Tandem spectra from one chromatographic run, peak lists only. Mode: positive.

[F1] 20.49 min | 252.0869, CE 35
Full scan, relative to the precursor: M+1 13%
"peak_mz","relative abundance"
"88.101","45"
"116.105","46"
"134.122","999"
"206.099","39"
"207.206","27"
"234.033","955"

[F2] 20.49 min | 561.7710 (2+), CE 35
"peak_mz","relative abundance"
"255.145","196"
"381.237","238"
"399.369","168"
"474.511","999"
"475.383","293"
"506.909","154"
"533.306","466"
"543.115","390"
"544.257","160"
"548.760","150"

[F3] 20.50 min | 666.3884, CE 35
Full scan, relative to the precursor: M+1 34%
"peak_mz","relative abundance"
"273.304","23"
"435.408","13"
"507.283","19"
"519.330","20"
"545.254","14"
"577.254","45"
"588.248","18"
"606.364","999"
"648.353","82"

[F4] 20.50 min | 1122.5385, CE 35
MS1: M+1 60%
"peak_mz","relative abundance"
"426.371","35"
"444.333","296"
"504.357","69"
"606.341","135"
"930.403","99"
"972.439","37"
"990.371","57"
"1044.591","31"
"1062.356","999"
"1104.462","222"

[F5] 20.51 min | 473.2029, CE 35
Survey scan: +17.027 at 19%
"peak_mz","relative abundance"
"207.132","157"
"225.203","397"
"247.146","50"
"311.201","89"
"372.437","71"
"407.781","58"
"412.368","96"
"413.407","200"
"437.088","232"
"455.124","999"

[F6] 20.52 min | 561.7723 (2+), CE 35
"peak_mz","relative abundance"
"399.316","999"
"400.451","419"
"432.305","415"
"474.576","628"
"506.290","354"
"512.875","353"
"533.320","649"
"541.570","393"
"543.089","670"
"856.461","368"

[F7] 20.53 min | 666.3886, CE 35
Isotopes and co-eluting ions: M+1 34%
"peak_mz","relative abundance"
"255.219","10"
"273.235","18"
"435.201","16"
"507.210","20"
"519.321","19"
"577.288","45"
"588.378","11"
"606.316","999"
"648.402","68"

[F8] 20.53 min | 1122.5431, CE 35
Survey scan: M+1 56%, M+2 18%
"peak_mz","relative abundance"
"426.328","32"
"444.351","249"
"504.357","55"
"606.478","102"
"666.403","37"
"930.428","100"
"972.461","28"
"990.342","75"
"1062.346","999"
"1104.548","189"

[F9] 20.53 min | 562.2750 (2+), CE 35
"peak_mz","relative abundance"
"398.134","159"
"400.312","312"
"469.673","164"
"474.707","933"
"533.496","999"
"540.391","174"
"541.718","323"
"544.262","427"
"548.756","166"
"856.359","221"

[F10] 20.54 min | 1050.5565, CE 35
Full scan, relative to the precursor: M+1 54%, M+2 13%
"peak_mz","relative abundance"
"414.358","83"
"432.396","39"
"558.442","12"
"576.449","81"
"594.281","38"
"870.489","14"
"900.433","12"
"918.355","18"
"1032.455","999"

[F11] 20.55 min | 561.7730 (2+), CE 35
"peak_mz","relative abundance"
"286.348","331"
"387.689","426"
"398.791","423"
"399.549","999"
"400.505","380"
"432.011","350"
"474.100","337"
"474.802","996"
"543.263","701"
"544.394","366"

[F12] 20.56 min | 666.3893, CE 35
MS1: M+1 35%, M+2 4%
"peak_mz","relative abundance"
"255.244","14"
"273.301","16"
"435.282","14"
"507.344","14"
"519.343","16"
"545.394","15"
"577.258","28"
"588.409","15"
"606.345","999"
"648.333","76"

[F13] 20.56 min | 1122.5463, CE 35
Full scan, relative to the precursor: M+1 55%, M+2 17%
"peak_mz","relative abundance"
"426.412","46"
"444.370","282"
"504.363","52"
"606.322","115"
"900.403","49"
"930.451","126"
"972.483","51"
"990.459","64"
"1062.342","999"
"1104.494","236"

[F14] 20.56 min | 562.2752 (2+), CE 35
"peak_mz","relative abundance"
"387.764","277"
"399.373","627"
"400.426","272"
"474.818","532"
"475.507","407"
"498.697","193"
"533.453","999"
"541.646","194"
"544.187","302"
"799.589","171"

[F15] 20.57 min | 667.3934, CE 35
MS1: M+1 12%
"peak_mz","relative abundance"
"274.255","18"
"436.293","16"
"508.182","11"
"520.285","12"
"546.218","22"
"578.231","41"
"589.426","17"
"606.809","271"
"607.412","999"
"649.367","117"

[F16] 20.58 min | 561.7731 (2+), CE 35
"peak_mz","relative abundance"
"255.134","350"
"286.175","247"
"367.470","232"
"387.667","204"
"398.427","311"
"399.359","999"
"431.804","249"
"474.403","475"
"501.353","248"
"543.054","598"

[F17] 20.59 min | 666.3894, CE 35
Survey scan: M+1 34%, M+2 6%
"peak_mz","relative abundance"
"273.300","21"
"435.236","16"
"507.241","10"
"545.295","18"
"577.139","39"
"588.461","20"
"606.327","999"
"648.293","87"

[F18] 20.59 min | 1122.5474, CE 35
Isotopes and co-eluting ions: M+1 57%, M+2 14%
"peak_mz","relative abundance"
"426.296","38"
"444.421","290"
"486.282","40"
"504.358","51"
"606.446","151"
"666.347","34"
"930.326","127"
"990.464","48"
"1062.493","999"
"1104.527","185"

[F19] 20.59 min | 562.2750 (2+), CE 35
"peak_mz","relative abundance"
"256.192","204"
"370.962","185"
"399.327","450"
"400.194","253"
"474.934","679"
"533.378","999"
"544.333","414"
"548.596","198"
"551.151","207"
"856.317","212"

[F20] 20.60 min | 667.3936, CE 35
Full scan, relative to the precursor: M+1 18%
"peak_mz","relative abundance"
"436.290","10"
"520.195","13"
"546.428","14"
"578.261","36"
"589.435","21"
"606.410","91"
"607.346","999"
"649.466","111"

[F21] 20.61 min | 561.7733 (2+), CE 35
"peak_mz","relative abundance"
"255.285","351"
"286.179","372"
"399.303","963"
"400.257","572"
"431.080","305"
"432.242","604"
"474.373","999"
"475.247","414"
"533.286","863"
"543.265","913"

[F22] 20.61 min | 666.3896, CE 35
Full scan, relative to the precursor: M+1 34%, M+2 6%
"peak_mz","relative abundance"
"273.314","13"
"519.279","13"
"545.261","14"
"577.217","31"
"588.435","18"
"606.315","999"
"648.302","91"

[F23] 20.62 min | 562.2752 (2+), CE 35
"peak_mz","relative abundance"
"400.069","148"
"432.400","234"
"474.884","999"
"506.902","128"
"533.267","214"
"534.023","256"
"544.190","537"
"548.650","721"
"549.607","180"
"553.668","220"

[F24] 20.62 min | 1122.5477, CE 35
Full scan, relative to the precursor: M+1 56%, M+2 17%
"peak_mz","relative abundance"
"426.399","51"
"444.398","298"
"486.217","38"
"504.442","40"
"606.368","152"
"666.351","27"
"930.583","97"
"990.307","77"
"1062.405","999"
"1104.512","256"

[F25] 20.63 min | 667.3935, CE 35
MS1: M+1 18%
"peak_mz","relative abundance"
"274.336","11"
"436.254","10"
"508.456","11"
"546.380","18"
"578.261","27"
"589.246","18"
"606.617","123"
"607.482","999"
"649.381","105"

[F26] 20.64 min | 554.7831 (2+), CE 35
"peak_mz","relative abundance"
"394.729","367"
"482.475","369"
"518.283","369"
"529.056","384"
"532.540","353"
"536.142","999"
"538.016","430"
"540.324","359"
"546.335","477"
"632.747","356"

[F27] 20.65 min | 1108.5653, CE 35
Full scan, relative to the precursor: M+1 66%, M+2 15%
"peak_mz","relative abundance"
"412.474","12"
"1001.350","33"
"1030.438","118"
"1048.436","999"
"1090.549","81"

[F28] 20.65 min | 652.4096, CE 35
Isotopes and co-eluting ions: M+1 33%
"peak_mz","relative abundance"
"435.313","13"
"545.288","56"
"574.391","111"
"592.386","999"
"634.352","79"

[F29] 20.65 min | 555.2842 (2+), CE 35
"peak_mz","relative abundance"
"394.501","550"
"465.390","424"
"519.324","259"
"526.303","216"
"537.324","999"
"538.432","674"
"540.293","888"
"546.871","201"
"633.569","196"
"703.404","171"

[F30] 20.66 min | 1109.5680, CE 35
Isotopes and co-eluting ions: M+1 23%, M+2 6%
"peak_mz","relative abundance"
"1002.531","20"
"1031.494","91"
"1049.424","999"
"1091.507","81"

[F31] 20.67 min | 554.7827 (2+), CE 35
"peak_mz","relative abundance"
"392.878","262"
"468.681","243"
"475.226","273"
"482.259","616"
"518.266","268"
"534.605","290"
"536.220","999"
"540.567","439"
"548.018","319"
"691.732","354"

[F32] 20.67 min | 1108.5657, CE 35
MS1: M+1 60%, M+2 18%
"peak_mz","relative abundance"
"383.323","10"
"412.412","21"
"430.376","15"
"916.472","10"
"1001.507","27"
"1030.479","105"
"1048.409","999"
"1090.404","90"

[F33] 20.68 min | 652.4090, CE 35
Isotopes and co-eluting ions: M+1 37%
"peak_mz","relative abundance"
"435.264","15"
"545.384","61"
"563.240","10"
"574.376","120"
"592.391","999"
"634.319","77"

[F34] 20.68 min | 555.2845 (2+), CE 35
"peak_mz","relative abundance"
"394.455","631"
"461.591","484"
"473.805","488"
"519.327","360"
"537.320","999"
"538.346","567"
"540.094","588"
"540.887","391"
"548.827","579"
"692.019","612"

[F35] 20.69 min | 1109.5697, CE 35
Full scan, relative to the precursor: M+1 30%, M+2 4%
"peak_mz","relative abundance"
"430.450","12"
"1002.368","24"
"1031.475","81"
"1049.411","999"
"1091.530","85"

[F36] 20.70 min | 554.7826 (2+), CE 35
"peak_mz","relative abundance"
"500.097","227"
"518.314","506"
"536.259","999"
"537.163","427"
"538.326","187"
"540.103","218"
"632.722","256"
"633.736","202"
"726.553","182"
"734.097","282"

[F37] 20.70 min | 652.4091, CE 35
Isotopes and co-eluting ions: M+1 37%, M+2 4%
"peak_mz","relative abundance"
"545.273","57"
"574.475","108"
"592.383","999"
"634.325","83"

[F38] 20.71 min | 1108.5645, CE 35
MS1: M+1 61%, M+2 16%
"peak_mz","relative abundance"
"412.478","15"
"430.375","17"
"472.358","10"
"1001.389","25"
"1030.509","96"
"1048.409","999"
"1090.405","89"

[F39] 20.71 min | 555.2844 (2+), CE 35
"peak_mz","relative abundance"
"394.324","252"
"407.114","215"
"475.037","142"
"481.617","149"
"501.388","197"
"519.222","196"
"535.376","155"
"537.094","999"
"538.364","260"
"540.712","175"

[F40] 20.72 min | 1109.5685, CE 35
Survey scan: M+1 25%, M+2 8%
"peak_mz","relative abundance"
"413.425","13"
"1002.323","33"
"1031.429","119"
"1048.852","154"
"1049.471","999"
"1091.544","108"

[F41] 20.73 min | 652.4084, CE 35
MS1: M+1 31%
"peak_mz","relative abundance"
"435.218","11"
"545.294","57"
"574.477","96"
"592.393","999"
"634.352","77"

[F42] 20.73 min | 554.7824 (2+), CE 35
"peak_mz","relative abundance"
"482.356","118"
"518.317","587"
"519.289","165"
"520.370","144"
"536.196","999"
"537.352","212"
"542.723","380"
"677.279","177"
"690.740","144"
"691.493","347"

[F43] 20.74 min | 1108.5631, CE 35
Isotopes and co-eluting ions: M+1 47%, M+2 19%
"peak_mz","relative abundance"
"412.457","18"
"430.423","24"
"1001.449","28"
"1030.363","95"
"1048.448","999"
"1090.539","74"

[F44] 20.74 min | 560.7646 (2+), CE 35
"peak_mz","relative abundance"
"284.092","155"
"285.095","187"
"397.865","132"
"398.527","235"
"430.192","308"
"431.225","579"
"500.474","159"
"524.200","207"
"542.184","999"
"549.019","211"

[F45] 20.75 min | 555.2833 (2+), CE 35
"peak_mz","relative abundance"
"289.071","94"
"307.052","100"
"393.215","118"
"407.445","103"
"501.183","107"
"518.406","114"
"519.293","350"
"537.101","999"
"538.282","158"
"542.574","138"

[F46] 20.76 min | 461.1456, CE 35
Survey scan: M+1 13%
"peak_mz","relative abundance"
"163.029","99"
"283.958","187"
"305.147","88"
"362.095","115"
"367.110","111"
"369.913","103"
"406.827","109"
"425.021","106"
"442.321","272"
"443.178","999"

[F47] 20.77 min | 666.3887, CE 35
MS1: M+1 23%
"peak_mz","relative abundance"
"255.262","22"
"273.313","22"
"435.259","17"
"507.268","14"
"519.224","20"
"545.357","17"
"577.314","35"
"588.467","19"
"606.309","999"
"648.363","73"

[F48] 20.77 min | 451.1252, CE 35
"peak_mz","relative abundance"
"287.340","40"
"289.088","999"
"322.835","47"
"355.296","53"
"384.821","94"
"414.943","43"
"432.222","48"
"433.161","219"
"436.069","59"
"441.819","50"

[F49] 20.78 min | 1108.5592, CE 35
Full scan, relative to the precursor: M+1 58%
"peak_mz","relative abundance"
"412.424","12"
"472.508","10"
"574.452","13"
"1001.498","31"
"1030.521","88"
"1048.432","999"
"1090.538","86"

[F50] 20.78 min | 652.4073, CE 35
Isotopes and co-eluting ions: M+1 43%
"peak_mz","relative abundance"
"545.299","54"
"574.429","120"
"577.315","10"
"592.366","999"
"634.298","87"

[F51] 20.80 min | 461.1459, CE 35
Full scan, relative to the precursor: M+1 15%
"peak_mz","relative abundance"
"179.020","90"
"284.092","115"
"305.255","88"
"314.246","200"
"358.241","122"
"397.972","137"
"406.109","163"
"442.125","142"
"443.144","999"
"444.374","153"

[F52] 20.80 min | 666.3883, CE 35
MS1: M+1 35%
"peak_mz","relative abundance"
"255.189","19"
"273.330","24"
"435.286","25"
"507.290","19"
"519.364","25"
"545.225","16"
"577.219","57"
"588.443","13"
"606.385","999"
"648.355","68"

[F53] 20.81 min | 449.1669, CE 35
"peak_mz","relative abundance"
"195.241","325"
"237.034","185"
"274.178","90"
"349.400","102"
"359.340","141"
"374.291","228"
"375.270","96"
"412.961","154"
"431.255","999"
"432.506","184"

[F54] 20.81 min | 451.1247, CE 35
"peak_mz","relative abundance"
"163.128","77"
"193.047","74"
"229.220","122"
"275.248","98"
"289.208","999"
"311.130","98"
"344.112","100"
"379.307","157"
"415.169","140"
"433.276","191"

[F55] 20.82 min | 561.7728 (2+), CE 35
"peak_mz","relative abundance"
"399.304","257"
"474.358","827"
"475.187","234"
"507.095","274"
"524.676","441"
"533.367","634"
"543.156","999"
"544.129","276"
"548.906","322"
"553.432","327"

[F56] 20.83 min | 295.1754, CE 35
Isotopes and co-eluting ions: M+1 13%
"peak_mz","relative abundance"
"97.110","235"
"115.078","393"
"127.090","326"
"145.078","507"
"163.030","956"
"241.097","584"
"249.132","999"
"250.083","485"
"258.970","605"
"277.077","169"

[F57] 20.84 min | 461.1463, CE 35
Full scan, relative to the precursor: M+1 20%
"peak_mz","relative abundance"
"274.231","186"
"284.076","153"
"286.241","163"
"299.141","186"
"314.135","267"
"380.093","142"
"416.325","140"
"425.422","166"
"443.219","999"
"444.119","304"

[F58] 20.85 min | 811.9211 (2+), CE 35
"peak_mz","relative abundance"
"666.549","155"
"680.697","437"
"681.359","112"
"723.295","127"
"736.744","289"
"737.510","999"
"789.000","250"
"794.228","120"
"1165.620","111"
"1166.527","145"

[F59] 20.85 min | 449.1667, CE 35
"peak_mz","relative abundance"
"162.179","216"
"227.262","207"
"233.888","374"
"287.286","645"
"305.265","505"
"371.345","281"
"379.342","244"
"413.214","455"
"418.244","300"
"431.315","999"

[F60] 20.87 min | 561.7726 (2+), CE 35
"peak_mz","relative abundance"
"399.344","347"
"400.440","284"
"474.392","591"
"475.081","999"
"507.102","359"
"525.071","319"
"533.393","928"
"542.714","298"
"543.318","998"
"548.698","941"

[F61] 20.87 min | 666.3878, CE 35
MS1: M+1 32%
"peak_mz","relative abundance"
"255.287","17"
"273.242","27"
"435.346","25"
"507.251","21"
"519.310","23"
"545.347","11"
"577.203","45"
"588.290","14"
"606.322","999"
"648.325","80"

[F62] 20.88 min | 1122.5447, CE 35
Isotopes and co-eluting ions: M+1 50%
"peak_mz","relative abundance"
"426.352","42"
"444.384","274"
"504.275","71"
"606.268","150"
"666.427","31"
"930.353","89"
"972.416","32"
"990.398","69"
"1062.361","999"
"1104.460","174"

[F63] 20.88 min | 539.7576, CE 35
"peak_mz","relative abundance"
"374.190","162"
"410.265","154"
"485.095","264"
"493.105","194"
"494.851","162"
"503.127","439"
"504.307","204"
"521.227","999"
"522.249","500"
"530.375","148"

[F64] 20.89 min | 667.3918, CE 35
"peak_mz","relative abundance"
"273.311","15"
"274.319","15"
"436.356","14"
"508.294","13"
"520.380","15"
"578.196","34"
"589.511","12"
"607.286","999"
"649.334","73"

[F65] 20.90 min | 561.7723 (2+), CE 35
"peak_mz","relative abundance"
"429.922","394"
"432.418","581"
"474.345","426"
"475.143","361"
"533.323","999"
"543.384","481"
"544.214","195"
"553.156","309"
"614.422","244"
"768.445","269"

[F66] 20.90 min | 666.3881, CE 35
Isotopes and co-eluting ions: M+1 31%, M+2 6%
"peak_mz","relative abundance"
"255.236","13"
"435.220","17"
"507.275","18"
"519.312","21"
"545.326","16"
"577.245","33"
"588.408","18"
"606.268","999"
"648.457","58"

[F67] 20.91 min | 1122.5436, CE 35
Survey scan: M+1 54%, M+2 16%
"peak_mz","relative abundance"
"426.299","52"
"444.343","300"
"504.311","49"
"606.323","126"
"666.298","54"
"930.469","84"
"972.496","40"
"990.393","75"
"1062.350","999"
"1104.512","164"

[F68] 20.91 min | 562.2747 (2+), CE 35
"peak_mz","relative abundance"
"370.839","262"
"432.759","325"
"441.490","407"
"474.838","940"
"475.729","390"
"517.579","285"
"531.608","742"
"533.405","999"
"544.378","543"
"553.397","276"

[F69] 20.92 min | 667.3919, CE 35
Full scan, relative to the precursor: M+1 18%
"peak_mz","relative abundance"
"274.298","13"
"436.159","22"
"508.246","20"
"520.290","22"
"546.338","19"
"578.283","40"
"589.429","17"
"606.570","149"
"607.363","999"
"649.408","77"

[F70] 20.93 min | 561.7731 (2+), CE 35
"peak_mz","relative abundance"
"399.382","181"
"441.952","161"
"474.178","345"
"496.228","161"
"533.628","203"
"539.985","200"
"543.393","999"
"544.424","614"
"740.389","162"
"768.432","233"

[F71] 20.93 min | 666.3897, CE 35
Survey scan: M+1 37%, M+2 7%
"peak_mz","relative abundance"
"255.311","12"
"273.195","20"
"435.229","23"
"507.299","20"
"519.203","15"
"545.305","11"
"577.198","42"
"588.428","13"
"606.304","999"
"648.450","71"

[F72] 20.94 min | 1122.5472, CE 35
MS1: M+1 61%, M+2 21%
"peak_mz","relative abundance"
"426.431","67"
"444.301","264"
"486.362","26"
"504.305","64"
"606.317","116"
"930.376","100"
"972.520","40"
"990.476","49"
"1062.362","999"
"1104.421","164"

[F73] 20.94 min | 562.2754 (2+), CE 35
"peak_mz","relative abundance"
"399.720","535"
"413.388","459"
"474.293","643"
"482.530","298"
"483.961","401"
"519.353","885"
"533.400","701"
"534.014","724"
"544.528","999"
"994.894","376"

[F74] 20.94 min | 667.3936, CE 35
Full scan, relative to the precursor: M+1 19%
"peak_mz","relative abundance"
"273.335","12"
"274.298","12"
"436.289","17"
"507.695","12"
"508.415","12"
"520.278","13"
"578.244","28"
"589.377","11"
"607.340","999"
"649.355","59"

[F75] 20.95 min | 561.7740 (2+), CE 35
"peak_mz","relative abundance"
"295.436","149"
"347.137","263"
"353.224","175"
"399.388","315"
"435.110","155"
"439.402","191"
"474.196","166"
"519.342","128"
"525.198","126"
"544.165","999"

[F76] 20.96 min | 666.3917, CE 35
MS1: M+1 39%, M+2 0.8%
"peak_mz","relative abundance"
"255.301","11"
"273.336","23"
"435.270","21"
"507.264","14"
"519.326","17"
"545.379","16"
"577.198","37"
"588.377","16"
"606.323","999"
"648.327","69"

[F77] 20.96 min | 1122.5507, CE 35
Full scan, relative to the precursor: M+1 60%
"peak_mz","relative abundance"
"444.338","277"
"504.344","72"
"606.339","117"
"666.521","42"
"900.320","37"
"930.417","109"
"972.433","45"
"990.354","48"
"1062.450","999"
"1104.490","171"

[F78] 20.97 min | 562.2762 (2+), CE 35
"peak_mz","relative abundance"
"255.260","314"
"398.273","225"
"466.400","174"
"474.464","890"
"511.693","655"
"531.950","854"
"533.767","169"
"543.289","999"
"544.569","982"
"769.113","236"

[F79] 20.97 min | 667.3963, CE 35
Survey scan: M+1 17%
"peak_mz","relative abundance"
"274.230","16"
"436.313","17"
"508.229","15"
"520.396","14"
"546.360","19"
"578.109","44"
"589.202","17"
"606.685","147"
"607.400","999"
"649.363","60"

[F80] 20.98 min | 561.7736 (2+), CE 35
"peak_mz","relative abundance"
"399.427","456"
"474.643","449"
"480.039","388"
"500.046","999"
"514.984","399"
"517.312","569"
"533.545","480"
"543.354","555"
"544.193","630"
"553.571","353"

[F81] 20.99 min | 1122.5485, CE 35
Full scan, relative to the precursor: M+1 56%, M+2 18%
"peak_mz","relative abundance"
"426.314","62"
"444.288","287"
"504.384","47"
"606.304","121"
"900.376","29"
"930.345","99"
"972.470","29"
"990.451","56"
"1062.379","999"
"1104.539","185"

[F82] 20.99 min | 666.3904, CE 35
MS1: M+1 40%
"peak_mz","relative abundance"
"255.217","16"
"273.228","21"
"435.265","19"
"507.225","16"
"519.298","20"
"545.300","19"
"577.230","35"
"588.428","11"
"606.336","999"
"648.412","68"

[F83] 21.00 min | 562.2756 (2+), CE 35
"peak_mz","relative abundance"
"400.524","382"
"465.249","349"
"474.708","886"
"530.131","242"
"533.434","999"
"543.928","387"
"544.563","397"
"546.058","235"
"768.783","419"
"856.410","409"

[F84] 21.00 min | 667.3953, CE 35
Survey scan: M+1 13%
"peak_mz","relative abundance"
"273.292","12"
"436.355","12"
"508.262","16"
"520.311","19"
"546.404","15"
"577.570","10"
"578.319","27"
"589.355","11"
"607.304","999"
"649.347","58"

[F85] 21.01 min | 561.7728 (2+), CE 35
"peak_mz","relative abundance"
"357.895","360"
"373.266","403"
"400.173","449"
"425.516","443"
"465.093","466"
"504.447","532"
"526.224","355"
"533.405","999"
"543.388","713"
"553.456","443"

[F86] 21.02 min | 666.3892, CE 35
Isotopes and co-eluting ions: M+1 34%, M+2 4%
"peak_mz","relative abundance"
"255.280","17"
"273.329","28"
"435.269","19"
"507.312","21"
"519.182","23"
"545.310","13"
"577.308","37"
"606.287","999"
"648.446","71"

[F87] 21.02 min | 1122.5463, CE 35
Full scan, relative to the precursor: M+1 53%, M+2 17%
"peak_mz","relative abundance"
"426.308","52"
"444.433","271"
"504.438","64"
"606.387","131"
"900.340","28"
"930.442","108"
"972.429","25"
"990.452","68"
"1062.399","999"
"1104.570","155"

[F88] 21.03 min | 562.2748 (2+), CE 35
"peak_mz","relative abundance"
"400.144","170"
"400.829","240"
"474.789","712"
"497.508","204"
"531.290","214"
"533.703","999"
"544.265","506"
"548.629","392"
"549.530","254"
"553.719","318"

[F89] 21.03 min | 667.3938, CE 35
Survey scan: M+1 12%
"peak_mz","relative abundance"
"273.162","14"
"274.306","15"
"436.279","14"
"508.131","16"
"520.352","13"
"546.223","12"
"578.248","38"
"606.363","77"
"607.351","999"
"649.339","59"

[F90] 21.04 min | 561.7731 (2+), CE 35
"peak_mz","relative abundance"
"345.040","254"
"399.007","383"
"465.537","522"
"474.561","988"
"512.251","282"
"525.344","299"
"533.321","710"
"543.286","999"
"544.252","209"
"710.964","228"

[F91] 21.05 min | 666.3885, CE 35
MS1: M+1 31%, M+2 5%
"peak_mz","relative abundance"
"255.198","15"
"273.298","25"
"435.221","24"
"507.181","17"
"519.320","22"
"545.275","15"
"577.207","46"
"588.403","12"
"606.341","999"
"648.335","74"

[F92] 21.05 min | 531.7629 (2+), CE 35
"peak_mz","relative abundance"
"222.103","267"
"293.210","472"
"328.943","217"
"467.053","159"
"485.112","999"
"486.057","184"
"502.488","229"
"513.245","460"
"514.114","158"
"550.864","169"

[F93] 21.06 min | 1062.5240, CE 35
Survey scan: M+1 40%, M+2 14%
"peak_mz","relative abundance"
"408.358","10"
"426.311","171"
"435.167","10"
"444.414","999"
"588.335","18"
"606.312","299"
"738.282","15"
"768.523","54"
"900.508","62"
"930.444","451"

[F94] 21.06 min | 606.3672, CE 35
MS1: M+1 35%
"peak_mz","relative abundance"
"192.174","27"
"199.146","28"
"255.309","999"
"273.260","306"
"395.182","43"
"408.360","27"
"426.432","74"
"435.286","117"
"444.379","100"
"588.422","150"

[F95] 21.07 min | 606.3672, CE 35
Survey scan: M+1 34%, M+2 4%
"peak_mz","relative abundance"
"173.131","36"
"213.218","30"
"255.279","999"
"273.176","341"
"395.313","74"
"408.378","72"
"426.371","97"
"435.323","175"
"444.343","98"
"588.333","191"

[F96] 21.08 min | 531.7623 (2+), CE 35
"peak_mz","relative abundance"
"293.277","448"
"330.140","129"
"347.055","153"
"369.402","241"
"466.960","136"
"485.138","999"
"486.204","277"
"496.691","118"
"513.156","298"
"514.218","158"

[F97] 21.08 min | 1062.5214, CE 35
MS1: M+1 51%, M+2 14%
"peak_mz","relative abundance"
"426.435","195"
"444.325","999"
"588.467","12"
"606.347","303"
"738.639","12"
"768.377","52"
"900.446","58"
"930.404","452"

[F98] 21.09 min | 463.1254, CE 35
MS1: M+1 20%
"peak_mz","relative abundance"
"287.174","31"
"289.059","32"
"315.293","39"
"316.192","88"
"372.839","28"
"387.090","112"
"388.407","83"
"409.014","33"
"444.317","999"
"445.357","782"

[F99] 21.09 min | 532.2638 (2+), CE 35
"peak_mz","relative abundance"
"222.270","142"
"293.415","223"
"360.351","158"
"486.176","686"
"514.302","999"
"521.059","140"
"522.630","156"
"523.763","784"
"551.070","138"
"600.830","248"

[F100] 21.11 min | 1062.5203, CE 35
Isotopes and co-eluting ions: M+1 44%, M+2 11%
"peak_mz","relative abundance"
"408.292","10"
"426.358","216"
"435.126","14"
"444.337","999"
"606.414","302"
"738.355","24"
"768.480","23"
"900.263","45"
"900.867","11"
"930.421","436"

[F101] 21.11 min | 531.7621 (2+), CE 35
"peak_mz","relative abundance"
"195.126","322"
"222.190","326"
"293.295","695"
"349.263","259"
"467.065","304"
"484.909","825"
"486.044","574"
"513.121","999"
"514.203","823"
"550.794","406"

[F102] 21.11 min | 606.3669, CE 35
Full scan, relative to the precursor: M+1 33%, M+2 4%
"peak_mz","relative abundance"
"199.170","60"
"210.128","81"
"273.288","999"
"395.374","284"
"408.404","141"
"426.318","270"
"435.309","356"
"444.337","352"
"545.409","128"
"588.386","592"

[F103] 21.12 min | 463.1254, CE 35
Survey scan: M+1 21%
"peak_mz","relative abundance"
"273.197","45"
"315.287","65"
"316.235","109"
"387.224","112"
"403.189","52"
"416.844","56"
"426.680","47"
"444.358","901"
"445.298","999"
"446.718","58"

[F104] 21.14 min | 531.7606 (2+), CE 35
"peak_mz","relative abundance"
"195.113","596"
"293.150","709"
"366.170","239"
"368.948","250"
"410.480","243"
"486.401","235"
"495.028","405"
"513.215","999"
"514.349","692"
"638.222","215"

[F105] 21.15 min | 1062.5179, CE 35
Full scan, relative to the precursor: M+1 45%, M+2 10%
"peak_mz","relative abundance"
"426.399","184"
"444.345","999"
"588.361","18"
"606.446","366"
"738.405","21"
"768.528","51"
"900.451","92"
"930.401","397"
"1030.404","12"

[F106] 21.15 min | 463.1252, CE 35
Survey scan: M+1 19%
"peak_mz","relative abundance"
"285.195","52"
"287.106","102"
"315.346","58"
"316.235","264"
"322.926","92"
"427.242","188"
"444.330","748"
"445.216","999"
"449.003","112"
"454.022","150"

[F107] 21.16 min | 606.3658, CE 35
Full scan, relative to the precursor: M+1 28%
"peak_mz","relative abundance"
"255.246","999"
"273.234","308"
"363.174","43"
"395.287","588"
"426.264","115"
"435.168","142"
"444.371","149"
"545.113","60"
"577.276","50"
"588.261","275"

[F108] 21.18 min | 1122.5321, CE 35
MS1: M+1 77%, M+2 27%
"peak_mz","relative abundance"
"426.226","57"
"444.344","291"
"504.313","55"
"606.392","116"
"666.385","54"
"930.340","103"
"989.928","105"
"990.753","54"
"1062.380","999"
"1104.465","187"

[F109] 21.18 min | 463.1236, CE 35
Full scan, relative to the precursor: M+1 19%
"peak_mz","relative abundance"
"229.197","85"
"301.234","129"
"315.253","175"
"316.278","232"
"381.730","182"
"409.391","85"
"427.188","133"
"444.454","539"
"445.385","999"
"453.491","150"

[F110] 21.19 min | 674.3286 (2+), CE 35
"peak_mz","relative abundance"
"390.244","89"
"509.340","232"
"512.271","230"
"513.300","214"
"516.963","91"
"535.231","90"
"638.165","639"
"656.105","999"
"656.732","81"
"768.483","79"

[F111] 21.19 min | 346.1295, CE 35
"peak_mz","relative abundance"
"165.104","96"
"166.112","113"
"263.078","235"
"265.091","100"
"288.131","207"
"289.180","903"
"303.140","137"
"304.180","999"
"328.194","256"
"337.110","171"

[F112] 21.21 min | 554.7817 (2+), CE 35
"peak_mz","relative abundance"
"415.905","148"
"457.488","172"
"484.271","185"
"500.103","180"
"518.253","438"
"536.195","999"
"537.196","254"
"548.056","225"
"691.549","599"
"748.033","150"

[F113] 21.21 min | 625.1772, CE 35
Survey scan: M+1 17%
"peak_mz","relative abundance"
"317.140","999"
"381.259","26"
"395.213","15"
"413.347","65"
"461.056","15"
"462.898","24"
"479.021","193"
"593.344","11"
"606.323","83"
"607.316","118"

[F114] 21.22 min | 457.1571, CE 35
"peak_mz","relative abundance"
"227.241","336"
"277.232","469"
"295.222","399"
"309.672","305"
"357.226","308"
"366.383","320"
"384.087","307"
"438.820","798"
"439.425","999"
"447.754","813"

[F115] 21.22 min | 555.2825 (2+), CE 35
"peak_mz","relative abundance"
"163.155","131"
"299.350","171"
"392.417","187"
"399.087","134"
"466.761","158"
"467.891","132"
"518.814","344"
"533.684","178"
"537.263","999"
"538.374","253"

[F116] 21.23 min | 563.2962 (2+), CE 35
"peak_mz","relative abundance"
"379.203","174"
"400.839","455"
"475.866","367"
"489.600","156"
"490.289","374"
"533.745","999"
"534.531","320"
"545.138","561"
"549.253","318"
"652.385","790"

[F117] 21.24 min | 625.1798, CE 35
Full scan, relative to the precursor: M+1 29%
"peak_mz","relative abundance"
"317.098","999"
"381.262","11"
"395.139","14"
"413.162","61"
"461.154","13"
"462.734","20"
"478.902","169"
"606.331","54"
"607.307","123"

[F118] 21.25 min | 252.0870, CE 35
"peak_mz","relative abundance"
"206.092","898"
"207.207","37"
"234.008","999"

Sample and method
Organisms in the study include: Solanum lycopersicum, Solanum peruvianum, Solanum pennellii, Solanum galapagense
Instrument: LTQ-FT (Thermo Fisher Scientific)
Run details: organism: Solanum peruvianum; tissue: fruit; cultivar: LA0372
Study: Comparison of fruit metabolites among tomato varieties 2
